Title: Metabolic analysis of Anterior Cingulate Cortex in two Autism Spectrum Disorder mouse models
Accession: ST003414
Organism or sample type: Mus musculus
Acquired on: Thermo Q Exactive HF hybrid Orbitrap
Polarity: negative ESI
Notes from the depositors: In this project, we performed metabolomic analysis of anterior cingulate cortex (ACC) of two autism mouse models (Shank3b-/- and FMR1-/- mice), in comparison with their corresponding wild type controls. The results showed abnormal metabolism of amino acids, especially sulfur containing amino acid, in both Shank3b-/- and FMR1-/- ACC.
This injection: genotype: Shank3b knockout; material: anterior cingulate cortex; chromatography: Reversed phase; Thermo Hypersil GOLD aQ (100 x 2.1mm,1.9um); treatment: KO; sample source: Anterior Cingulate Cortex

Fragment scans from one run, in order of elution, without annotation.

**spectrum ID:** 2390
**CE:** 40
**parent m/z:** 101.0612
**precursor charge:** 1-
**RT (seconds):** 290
	57.0346,5
	101.0611,100
//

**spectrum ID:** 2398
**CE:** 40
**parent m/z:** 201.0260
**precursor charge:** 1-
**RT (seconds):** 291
	59.0140,100
	99.9261,51
	100.9261,3
	157.0363,5
	158.8936,4
	159.0157,4
	159.8947,3
	201.0268,11
//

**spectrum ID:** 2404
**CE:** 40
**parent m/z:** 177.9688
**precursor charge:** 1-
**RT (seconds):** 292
	59.0141,100
	90.9238,4
	91.9315,3
//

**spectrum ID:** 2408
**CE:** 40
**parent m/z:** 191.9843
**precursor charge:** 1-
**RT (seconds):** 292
	59.0140,100
	107.9265,6
	149.9365,3
//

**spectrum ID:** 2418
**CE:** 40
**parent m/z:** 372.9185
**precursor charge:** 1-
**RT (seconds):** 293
	57.9372,20
	59.0142,100
	101.1293,18
	114.9506,18
	115.9208,22
	172.9371,20
	174.9330,20
	302.2863,56
//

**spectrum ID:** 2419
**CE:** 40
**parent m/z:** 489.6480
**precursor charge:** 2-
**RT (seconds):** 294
	68.8698,84
	69.3539,78
	78.3002,72
	109.1791,82
	119.4548,75
	134.9441,67
	190.8490,99
	202.5936,73
	616.5167,100
//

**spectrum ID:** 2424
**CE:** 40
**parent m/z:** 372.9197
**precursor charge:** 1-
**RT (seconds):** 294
	59.0140,100
	63.6966,16
	84.1717,16
	94.7118,13
	100.4614,17
	111.9569,15
	119.6924,14
	123.5404,13
	188.6013,15
	236.9724,19
//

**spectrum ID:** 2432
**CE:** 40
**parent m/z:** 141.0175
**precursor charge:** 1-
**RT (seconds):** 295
	59.0141,100
	62.4256,14
	113.9662,12
//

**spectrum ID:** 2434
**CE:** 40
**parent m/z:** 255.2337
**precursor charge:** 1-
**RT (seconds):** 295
	169.8268,1
	255.2338,100
//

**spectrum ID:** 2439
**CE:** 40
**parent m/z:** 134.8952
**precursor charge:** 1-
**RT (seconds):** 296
	53.9089,1
	99.9262,6
	134.8950,100
//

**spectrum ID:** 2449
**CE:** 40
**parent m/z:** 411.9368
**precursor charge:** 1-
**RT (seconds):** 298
	59.0140,100
	99.9267,13
	101.1346,13
	122.0539,14
	202.9719,14
	234.9760,25
	235.9725,55
//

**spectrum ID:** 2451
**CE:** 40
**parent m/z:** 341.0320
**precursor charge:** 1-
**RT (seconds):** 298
	51.9743,43
	281.0125,54
	282.6874,46
	299.0203,100
//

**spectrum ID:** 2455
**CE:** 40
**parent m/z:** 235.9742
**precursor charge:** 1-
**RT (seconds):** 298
	59.0140,100
	191.9845,9
	208.9510,3
	235.9743,5
//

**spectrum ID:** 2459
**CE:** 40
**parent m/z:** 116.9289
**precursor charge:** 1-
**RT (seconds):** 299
	99.9261,33
	100.9263,2
	116.9289,100
//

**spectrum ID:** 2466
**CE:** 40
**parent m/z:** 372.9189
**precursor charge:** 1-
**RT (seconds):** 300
	59.0141,100
	59.0515,13
	105.8632,13
	174.9344,22
	235.9756,15
	236.9753,17
//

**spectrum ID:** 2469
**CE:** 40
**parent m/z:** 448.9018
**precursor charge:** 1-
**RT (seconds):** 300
	58.1457,71
	73.3005,72
	114.1654,91
	196.5525,73
	238.0768,100
//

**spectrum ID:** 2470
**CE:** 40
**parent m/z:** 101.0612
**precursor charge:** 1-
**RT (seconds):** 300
	81.9735,4
	101.0611,100
//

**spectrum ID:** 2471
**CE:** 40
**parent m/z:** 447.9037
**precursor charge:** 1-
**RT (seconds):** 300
	57.5494,92
	57.8082,84
	60.3889,100
	77.3688,80
	88.9385,79
	126.7494,85
	273.0602,80
//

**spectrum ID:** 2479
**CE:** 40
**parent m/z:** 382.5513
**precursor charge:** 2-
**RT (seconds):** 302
	75.0638,26
	78.9590,100
	83.9673,25
	93.5858,24
	106.7094,27
	134.0475,92
	135.9528,23
	140.5725,26
	172.9415,27
	292.7602,26
//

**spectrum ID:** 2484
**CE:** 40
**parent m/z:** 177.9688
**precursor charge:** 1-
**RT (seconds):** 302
	59.0141,100
	90.9239,4
	91.9216,2
	91.9319,4
//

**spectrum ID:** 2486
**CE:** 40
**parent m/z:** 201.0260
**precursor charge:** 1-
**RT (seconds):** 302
	59.0140,100
	99.9261,44
	100.9262,2
	157.0360,5
	158.8939,6
	159.0152,3
	159.8945,4
	201.0263,15
//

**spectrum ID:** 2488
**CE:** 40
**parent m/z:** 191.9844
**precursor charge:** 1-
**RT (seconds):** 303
	59.0141,100
	107.9264,8
//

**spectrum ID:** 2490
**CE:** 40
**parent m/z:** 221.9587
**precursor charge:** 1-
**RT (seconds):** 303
	59.0140,100
	63.7214,10
	87.7035,12
	117.7009,11
	125.3483,11
	177.9686,39
//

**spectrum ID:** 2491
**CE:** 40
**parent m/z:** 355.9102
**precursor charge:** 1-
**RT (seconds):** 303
	59.0142,100
	77.8727,65
	135.9566,72
	216.1502,72
	260.1197,74
//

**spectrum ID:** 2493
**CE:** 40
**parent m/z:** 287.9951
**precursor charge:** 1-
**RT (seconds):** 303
	59.0140,100
	158.9401,6
	232.3968,6
//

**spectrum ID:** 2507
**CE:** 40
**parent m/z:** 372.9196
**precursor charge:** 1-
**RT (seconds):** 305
	59.0140,100
	115.9211,22
	149.1347,15
	326.9045,17
	337.0833,18
//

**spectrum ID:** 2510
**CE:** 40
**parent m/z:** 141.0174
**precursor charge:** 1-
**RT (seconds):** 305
	53.7463,12
	56.2628,8
	59.0140,100
	59.3394,9
	104.6238,10
	119.4626,11
//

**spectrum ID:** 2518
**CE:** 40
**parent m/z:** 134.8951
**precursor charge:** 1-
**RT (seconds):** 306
	52.9640,1
	99.9262,6
	134.8951,100
//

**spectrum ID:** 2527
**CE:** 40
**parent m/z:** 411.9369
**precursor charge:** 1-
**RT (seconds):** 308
	59.0141,100
	102.0121,12
	113.8780,15
	209.8704,15
	234.9770,21
	235.9741,60
	302.3057,23
	361.2044,12
	367.4010,13
//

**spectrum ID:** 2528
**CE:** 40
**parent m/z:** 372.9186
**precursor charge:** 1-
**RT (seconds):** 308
	59.0140,100
	81.9827,14
	174.9339,21
	193.9654,17
	236.9741,21
	330.9122,20
	359.7079,18
//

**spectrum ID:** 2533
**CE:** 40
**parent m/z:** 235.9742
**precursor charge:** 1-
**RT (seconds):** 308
	59.0140,100
	60.0174,2
	191.9846,8
	208.9512,3
	235.9739,6
//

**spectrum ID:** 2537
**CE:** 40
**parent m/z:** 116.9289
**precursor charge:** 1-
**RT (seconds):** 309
	99.9262,34
	100.9263,2
	116.9289,100
//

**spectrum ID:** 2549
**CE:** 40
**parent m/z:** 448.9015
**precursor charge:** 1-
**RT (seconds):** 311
	55.7207,73
	76.6550,79
	114.1739,69
	129.2138,80
	148.7749,82
	200.2632,75
	216.4686,73
	289.9532,78
	302.2866,80
	431.8324,100
//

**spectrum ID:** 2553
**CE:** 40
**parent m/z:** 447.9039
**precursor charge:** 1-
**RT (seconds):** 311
	59.4170,92
	89.6957,100
	98.7064,81
	130.5570,83
	133.5944,75
	140.2845,85
	152.2421,83
	162.8170,88
//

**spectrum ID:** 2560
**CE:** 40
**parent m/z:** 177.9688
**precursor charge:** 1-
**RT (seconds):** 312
	59.0141,100
	90.9236,3
	91.9211,3
	91.9316,3
	150.9355,2
//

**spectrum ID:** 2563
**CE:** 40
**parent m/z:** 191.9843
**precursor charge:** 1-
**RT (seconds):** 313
	59.0140,100
	90.9237,3
	107.9264,5
//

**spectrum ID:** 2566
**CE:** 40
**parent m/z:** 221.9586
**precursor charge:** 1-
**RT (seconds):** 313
	59.0140,100
	112.9900,10
	177.9683,50
	195.0095,11
//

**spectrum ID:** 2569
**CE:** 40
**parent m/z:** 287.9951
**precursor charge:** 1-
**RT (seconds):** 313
	52.0546,7
	59.0140,100
	149.1213,8
	203.9756,6
//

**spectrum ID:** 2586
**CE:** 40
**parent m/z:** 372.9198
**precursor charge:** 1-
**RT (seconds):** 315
	59.0142,100
	73.9220,17
	104.0062,15
	225.7805,18
	236.9722,16
	274.8517,15
	360.3798,18
//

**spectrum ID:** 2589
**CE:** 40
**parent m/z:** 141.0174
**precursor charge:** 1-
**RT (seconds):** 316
	54.9521,8
	59.0140,100
	80.9673,10
	101.1359,8
//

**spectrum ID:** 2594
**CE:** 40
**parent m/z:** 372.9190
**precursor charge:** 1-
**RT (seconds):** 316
	59.0140,100
	61.9887,16
	80.0293,16
	128.8676,18
	180.1784,21
//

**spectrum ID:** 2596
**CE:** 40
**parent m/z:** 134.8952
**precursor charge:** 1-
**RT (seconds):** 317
	99.9259,5
	129.9080,2
	134.8951,100
//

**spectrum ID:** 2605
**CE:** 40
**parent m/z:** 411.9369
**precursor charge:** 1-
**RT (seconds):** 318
	59.0141,100
	80.9353,13
	97.9691,12
	127.8329,12
	172.9354,13
	234.9758,30
	235.9743,67
	302.2739,18
	302.3134,13
	401.9798,14
//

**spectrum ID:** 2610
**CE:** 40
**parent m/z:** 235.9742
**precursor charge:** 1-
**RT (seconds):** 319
	59.0140,100
	191.9848,8
	208.9512,3
	235.9740,4
//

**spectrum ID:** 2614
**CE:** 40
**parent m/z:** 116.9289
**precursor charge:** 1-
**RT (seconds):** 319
	99.9261,34
	100.9263,2
	116.9289,100
//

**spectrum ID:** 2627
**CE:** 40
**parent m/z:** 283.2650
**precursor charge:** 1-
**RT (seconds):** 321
	70.8158,1
	283.2649,100
//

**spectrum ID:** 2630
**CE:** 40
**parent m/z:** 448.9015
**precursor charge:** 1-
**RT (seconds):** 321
	97.0914,77
	172.9592,81
	354.7672,100
	436.1176,99
//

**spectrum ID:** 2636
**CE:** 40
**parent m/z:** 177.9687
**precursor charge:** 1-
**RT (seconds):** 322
	59.0141,100
	90.9241,4
	91.9215,2
	91.9315,3
	151.9531,3
//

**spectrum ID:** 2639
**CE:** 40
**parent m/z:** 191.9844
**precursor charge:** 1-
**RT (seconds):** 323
	59.0141,100
	90.9238,2
	107.9264,6
//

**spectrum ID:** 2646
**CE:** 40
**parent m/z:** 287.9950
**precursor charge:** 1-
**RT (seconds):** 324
	59.0140,100
	66.0080,7
	84.1031,7
	101.1326,7
	158.9400,10
	227.9747,8
//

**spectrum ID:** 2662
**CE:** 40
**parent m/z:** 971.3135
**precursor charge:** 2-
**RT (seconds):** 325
	232.1495,17
	971.3121,100
//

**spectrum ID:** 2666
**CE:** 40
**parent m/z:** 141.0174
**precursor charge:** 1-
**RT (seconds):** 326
	52.5804,10
	59.0140,100
	92.3627,10
	118.5885,11
	120.6651,10
//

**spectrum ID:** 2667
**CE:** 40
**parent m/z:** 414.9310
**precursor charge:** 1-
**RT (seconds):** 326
	59.0140,100
	72.1051,52
	320.3441,66
	366.8929,69
//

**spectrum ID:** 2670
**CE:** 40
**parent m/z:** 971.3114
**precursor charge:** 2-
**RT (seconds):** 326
	196.7110,11
	211.3626,12
	223.6682,11
	509.0328,10
	689.3138,12
	971.3134,100
	976.0637,11
	1564.7422,14
//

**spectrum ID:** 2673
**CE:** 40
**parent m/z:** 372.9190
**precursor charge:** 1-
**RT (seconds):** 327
	59.0140,100
	101.9810,20
	166.1390,17
	174.9350,31
	236.9711,26
	284.1207,17
	302.3048,79
//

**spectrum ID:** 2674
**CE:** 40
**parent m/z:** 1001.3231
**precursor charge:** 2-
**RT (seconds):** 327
	139.0261,39
	147.7536,32
	246.6755,32
	971.3071,94
	971.8154,100
	1005.9300,37
//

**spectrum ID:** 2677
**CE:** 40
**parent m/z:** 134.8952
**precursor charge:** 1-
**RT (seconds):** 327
	99.9262,6
	116.1336,2
	134.8951,100
//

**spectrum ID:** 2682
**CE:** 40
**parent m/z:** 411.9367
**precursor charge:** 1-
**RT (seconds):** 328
	59.0141,100
	99.9253,12
	157.9694,11
	191.9841,15
	235.9742,65
	272.8508,12
	302.2881,17
	350.1291,11
//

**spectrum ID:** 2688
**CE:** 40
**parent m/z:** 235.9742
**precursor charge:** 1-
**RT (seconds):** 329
	59.0140,100
	191.9847,7
	208.9511,3
	235.9742,4
//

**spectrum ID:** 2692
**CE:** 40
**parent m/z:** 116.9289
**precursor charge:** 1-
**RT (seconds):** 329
	99.9262,36
	100.9262,3
	116.9289,100
//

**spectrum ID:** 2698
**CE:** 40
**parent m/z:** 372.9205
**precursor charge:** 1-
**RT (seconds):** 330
	59.0141,100
	79.9750,21
	134.8400,17
	172.9517,16
	235.9745,22
	334.3955,18
//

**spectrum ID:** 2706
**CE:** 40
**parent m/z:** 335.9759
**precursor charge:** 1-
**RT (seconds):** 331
	59.0141,77
	201.0255,100
	247.9784,45
	302.2851,83
//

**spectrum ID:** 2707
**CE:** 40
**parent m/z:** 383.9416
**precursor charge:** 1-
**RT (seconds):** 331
	52.7695,39
	59.0140,100
	63.5805,39
	66.3619,38
	69.5053,35
	91.2219,37
	103.2216,41
	235.9746,66
	237.5428,46
//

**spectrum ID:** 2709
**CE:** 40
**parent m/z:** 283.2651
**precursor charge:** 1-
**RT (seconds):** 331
	70.8155,1
	283.2650,100
//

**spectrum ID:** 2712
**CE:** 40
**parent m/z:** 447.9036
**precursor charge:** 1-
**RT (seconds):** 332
	98.0871,65
	167.9297,56
	302.3063,100
	363.8769,83
	379.2307,55
//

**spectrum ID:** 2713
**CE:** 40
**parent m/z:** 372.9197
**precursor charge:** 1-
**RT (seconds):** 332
	59.0141,100
	85.8722,16
	115.9214,21
	174.9346,20
	236.9757,17
//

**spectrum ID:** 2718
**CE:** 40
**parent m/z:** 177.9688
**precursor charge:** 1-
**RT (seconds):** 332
	59.0141,100
	90.9239,5
	91.9318,3
	151.9535,2
//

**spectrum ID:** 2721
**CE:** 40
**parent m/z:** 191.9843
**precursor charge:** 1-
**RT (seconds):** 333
	59.0140,100
	90.9238,3
	99.9264,2
	107.9264,6
	149.9369,3
//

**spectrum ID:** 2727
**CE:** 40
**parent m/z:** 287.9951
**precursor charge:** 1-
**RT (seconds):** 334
	51.5718,6
	59.0140,100
	114.1661,7
	142.9223,7
	148.3577,7
	153.6805,7
	179.3172,7
//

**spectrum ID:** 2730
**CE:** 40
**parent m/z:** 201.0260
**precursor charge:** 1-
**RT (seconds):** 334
	59.0141,100
	99.9262,68
	100.9261,4
	157.0363,4
	158.8933,4
	159.0153,2
	201.0259,14
//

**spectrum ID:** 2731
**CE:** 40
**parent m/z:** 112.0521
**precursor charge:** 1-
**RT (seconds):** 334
	54.5857,2
	73.9318,3
	112.0520,100
//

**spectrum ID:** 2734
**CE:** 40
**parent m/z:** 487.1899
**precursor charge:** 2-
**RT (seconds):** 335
	73.0717,70
	108.1109,57
	118.1748,77
	149.1194,69
	174.0019,61
	290.0319,61
	328.9123,100
//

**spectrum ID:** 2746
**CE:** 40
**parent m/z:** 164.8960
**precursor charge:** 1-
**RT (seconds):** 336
	90.8602,4
	118.9255,6
	147.1067,6
	156.0119,5
	164.8961,100
//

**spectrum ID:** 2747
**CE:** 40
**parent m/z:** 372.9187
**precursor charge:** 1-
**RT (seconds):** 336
	59.0140,100
	113.9172,19
	115.9210,19
	225.0240,17
	236.9731,29
	287.3060,21
	302.2705,47
	302.3129,51
//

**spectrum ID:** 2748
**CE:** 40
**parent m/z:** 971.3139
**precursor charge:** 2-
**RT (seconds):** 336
	188.4486,24
	363.4780,27
	372.2156,25
	431.2397,28
	729.0382,32
	971.3074,100
	1286.6957,28
	1406.6227,29
	1701.1862,32
//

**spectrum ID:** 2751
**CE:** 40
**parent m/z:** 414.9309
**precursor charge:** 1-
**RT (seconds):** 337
	54.9247,18
	59.0138,25
	302.2915,100
	376.8281,21
//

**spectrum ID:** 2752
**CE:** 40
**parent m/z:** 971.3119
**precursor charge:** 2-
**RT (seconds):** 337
	308.5704,30
	402.0916,24
	443.4779,21
	612.5310,24
	745.0640,24
	971.3090,100
//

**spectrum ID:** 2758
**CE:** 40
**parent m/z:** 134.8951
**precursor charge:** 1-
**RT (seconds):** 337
	57.2591,2
	77.5100,2
	99.9261,5
	134.8951,100
//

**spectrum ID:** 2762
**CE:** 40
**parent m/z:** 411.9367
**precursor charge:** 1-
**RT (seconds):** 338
	59.0140,100
	99.9258,17
	217.0112,15
	234.9759,25
	235.9748,59
	330.0265,14
//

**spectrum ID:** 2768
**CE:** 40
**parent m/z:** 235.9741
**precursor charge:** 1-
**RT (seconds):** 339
	59.0140,100
	60.0175,2
	191.9847,8
	208.9511,3
	235.9745,4
//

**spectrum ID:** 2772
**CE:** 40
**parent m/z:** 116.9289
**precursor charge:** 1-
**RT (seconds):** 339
	99.9261,35
	100.9263,3
	116.9289,100
//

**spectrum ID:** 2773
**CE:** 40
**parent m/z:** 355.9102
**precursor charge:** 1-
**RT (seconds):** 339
	50.7424,51
	59.0141,100
	61.1093,51
	101.6380,51
	114.1697,57
	177.9695,62
	189.7156,49
	253.6356,57
//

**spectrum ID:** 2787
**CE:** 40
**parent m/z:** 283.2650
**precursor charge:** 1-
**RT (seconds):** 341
	283.1873,1
	283.2651,100
	283.3393,1
//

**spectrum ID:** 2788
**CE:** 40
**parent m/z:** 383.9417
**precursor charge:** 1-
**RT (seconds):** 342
	59.0140,100
	222.2758,39
	235.9742,61
	277.7767,35
	302.2807,61
	302.3149,54
//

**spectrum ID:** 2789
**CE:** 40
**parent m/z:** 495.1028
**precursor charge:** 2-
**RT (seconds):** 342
	78.9593,100
	154.8030,34
	201.3796,36
	302.2905,47
	318.2760,36
	326.1044,41
	718.1008,59
//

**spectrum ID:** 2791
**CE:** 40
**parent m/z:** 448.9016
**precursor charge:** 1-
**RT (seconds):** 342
	89.1823,85
	108.5015,77
	132.6814,94
	134.2333,83
	147.2082,97
	214.4627,100
	346.8660,96
	399.2389,96
//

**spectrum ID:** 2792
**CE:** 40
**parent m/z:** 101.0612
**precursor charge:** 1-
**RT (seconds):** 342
	99.9261,100
	100.9262,36
	100.9339,33
	101.0611,92
//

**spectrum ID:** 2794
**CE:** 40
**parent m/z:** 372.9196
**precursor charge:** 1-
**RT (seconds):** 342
	59.0140,100
	73.0679,17
	99.0123,15
	115.9212,23
	174.8727,16
	211.2345,18
	236.9729,25
	319.9276,17
	339.0208,18
	363.7875,19
//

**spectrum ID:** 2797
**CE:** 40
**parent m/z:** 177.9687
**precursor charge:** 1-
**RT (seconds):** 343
	59.0140,100
	90.9239,4
	91.9319,3
	150.9357,3
//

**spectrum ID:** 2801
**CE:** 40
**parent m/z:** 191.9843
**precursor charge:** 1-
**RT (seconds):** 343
	59.0140,100
	107.9267,6
	149.9380,3
//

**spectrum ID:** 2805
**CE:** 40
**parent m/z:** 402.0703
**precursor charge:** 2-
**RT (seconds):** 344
	58.9914,48
	60.6813,49
	62.8540,56
	74.0072,63
	78.9596,67
	79.2223,46
	101.1302,60
	203.7809,58
	302.3002,100
	563.9866,64
//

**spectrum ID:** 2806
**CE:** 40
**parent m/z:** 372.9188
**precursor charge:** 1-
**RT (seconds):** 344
	59.0141,100
	77.0731,14
	122.9033,13
	302.2847,73
//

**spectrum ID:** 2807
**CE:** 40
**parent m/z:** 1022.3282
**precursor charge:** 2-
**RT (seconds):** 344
	314.4312,68
	483.2478,75
	619.5802,88
	619.8240,77
	962.2943,89
	962.8023,86
	992.8111,100
//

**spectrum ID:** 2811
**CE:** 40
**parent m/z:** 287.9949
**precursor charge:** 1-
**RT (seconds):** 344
	50.1041,7
	55.4737,7
	59.0141,100
	59.6452,7
	149.1216,8
	174.4493,8
	250.4141,10
//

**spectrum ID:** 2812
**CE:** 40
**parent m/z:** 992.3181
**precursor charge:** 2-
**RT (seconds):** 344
	149.1223,44
	162.6806,36
	162.6964,38
	165.8990,41
	234.1850,31
	655.1370,35
	962.3000,100
	962.8087,88
	971.8085,62
	1118.3403,37
//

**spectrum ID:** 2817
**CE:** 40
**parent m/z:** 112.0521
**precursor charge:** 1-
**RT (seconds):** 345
	56.2854,3
	75.2639,3
	87.1435,3
	110.3118,3
	112.0520,100
//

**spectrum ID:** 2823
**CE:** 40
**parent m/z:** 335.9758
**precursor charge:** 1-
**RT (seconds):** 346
	59.0141,98
	155.0293,54
	199.8134,58
	201.0266,100
	244.7847,52
//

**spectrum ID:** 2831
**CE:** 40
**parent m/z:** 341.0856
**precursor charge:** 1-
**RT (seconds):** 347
	77.9722,29
	101.1360,34
	294.7640,38
	332.1760,31
	341.0869,100
//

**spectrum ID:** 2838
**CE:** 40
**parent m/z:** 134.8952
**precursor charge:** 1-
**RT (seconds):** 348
	99.9261,6
	134.8951,100
//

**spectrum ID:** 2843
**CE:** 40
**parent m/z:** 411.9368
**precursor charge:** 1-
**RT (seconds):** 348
	59.0141,100
	191.9837,16
	234.9760,17
	235.9744,41
	302.2901,18
//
